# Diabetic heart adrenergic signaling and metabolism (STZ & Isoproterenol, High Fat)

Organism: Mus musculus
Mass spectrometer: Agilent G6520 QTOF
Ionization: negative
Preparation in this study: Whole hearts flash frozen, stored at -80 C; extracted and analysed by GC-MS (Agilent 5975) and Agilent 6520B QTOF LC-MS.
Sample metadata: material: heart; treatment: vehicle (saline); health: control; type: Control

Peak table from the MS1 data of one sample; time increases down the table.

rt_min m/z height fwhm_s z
7.13 620.575 8.0e2 7 -
7.14 145.077 3.4e3 16 -
7.14 824.535 1.2e3 24 -
7.14 208.056 1.2e3 10 -
7.14 325.014 8.9e2 13 -
7.14 644.528 8.5e2 50 -
7.18 822.515 2.3e3 70 1
7.18 643.534 8.7e2 96 -
7.18 227.187 8.3e2 23 -
7.19 848.528 1.8e3 43 -
7.19 443.111 1.7e3 87 -
7.19 670.557 1.2e3 102 -
7.19 908.500 9.4e2 19 -
7.19 240.008 8.5e2 33 -
7.21 176.034 1.6e3 98 -
7.21 800.524 8.9e2 13 -
7.21 796.516 7.9e2 8 -
7.23 821.506 3.6e3 56 -
7.23 181.058 2.9e3 47 -
7.23 882.491 2.9e3 43 -
7.23 196.066 1.1e3 12 -
7.23 658.548 1.1e3 110 -
7.23 668.548 1.0e3 75 -
7.23 248.962 8.2e2 11 -
7.24 677.219 4.0e3 23 1
7.24 329.222 2.0e3 15 -
7.24 641.244 1.8e3 28 -
7.24 851.548 1.2e3 14 -
7.26 657.549 1.1e3 46 -
7.26 392.176 1.0e3 17 -
7.26 814.506 8.4e2 19 -
7.26 839.527 8.0e2 54 -
7.28 202.037 1.7e3 50 -
7.28 659.249 9.2e2 20 -
7.28 830.526 8.8e2 25 -
7.28 186.103 7.8e2 12 -
7.29 907.500 1.2e3 46 -
7.29 284.253 1.0e3 25 -
7.29 303.123 9.0e2 12 -
7.29 803.525 8.8e2 61 -
